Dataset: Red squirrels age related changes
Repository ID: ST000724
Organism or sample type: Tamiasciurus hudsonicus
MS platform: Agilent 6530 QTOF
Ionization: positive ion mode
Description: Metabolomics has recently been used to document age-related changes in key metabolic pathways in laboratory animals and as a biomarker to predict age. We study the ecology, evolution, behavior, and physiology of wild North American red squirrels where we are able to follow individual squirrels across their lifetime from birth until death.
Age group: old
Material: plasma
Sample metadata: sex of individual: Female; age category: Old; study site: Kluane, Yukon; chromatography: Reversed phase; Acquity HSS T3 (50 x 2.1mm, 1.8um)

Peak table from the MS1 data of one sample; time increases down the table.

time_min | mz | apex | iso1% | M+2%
23.23 | 899.596 | 6.0e3 | - | -
23.23 | 782.536 | 5.4e3 | - | -
23.24 | 423.254 | 2.0e4 | 26 | 42
23.24 | 323.226 | 7.1e3 | - | -
23.24 | 382.225 | 5.7e3 | 24 | 46
23.24 | 429.770 | 5.6e3 | - | -
23.24 | 838.050 | 5.4e3 | - | -
23.24 | 364.253 | 4.9e3 | - | -
23.25 | 437.759 | 1.0e4 | - | -
23.25 | 910.567 | 5.5e3 | - | -
23.25 | 438.757 | 5.3e3 | - | -
23.25 | 420.762 | 5.0e3 | 79 | -
23.25 | 816.042 | 4.4e3 | - | -
23.26 | 806.551 | 3.9e3 | - | -
23.26 | 793.539 | 7.5e3 | - | -
23.26 | 439.766 | 4.4e3 | - | -
23.27 | 406.757 | 1.8e4 | - | -
23.27 | 417.752 | 4.3e3 | 52 | -
23.27 | 407.753 | 4.1e3 | - | -
23.28 | 413.751 | 8.8e3 | 57 | -
23.29 | 828.574 | 1.3e4 | 58 | -
23.29 | 869.551 | 3.9e3 | - | -
23.30 | 360.324 | 2.0e4 | 22 | -
23.30 | 780.537 | 6.4e3 | 60 | -
23.30 | 786.552 | 5.7e3 | - | -
23.31 | 602.417 | 8.3e3 | 41 | -
23.31 | 861.578 | 6.2e3 | - | -
23.31 | 857.038 | 4.5e3 | - | -
23.32 | 821.581 | 1.9e4 | - | -
23.32 | 838.058 | 1.1e4 | - | -
23.32 | 628.934 | 8.6e3 | 73 | -
23.32 | 847.558 | 6.4e3 | - | -
23.32 | 847.041 | 4.8e3 | 68 | -
23.32 | 914.528 | 3.9e3 | - | -
23.32 | 261.174 | 3.8e3 | 41 | -
23.33 | 782.564 | 1.5e4 | 50 | -
23.33 | 637.924 | 4.7e3 | 69 | -
23.33 | 829.064 | 4.4e3 | - | -
23.34 | 846.568 | 9.2e3 | - | -
23.34 | 815.039 | 6.6e3 | - | -
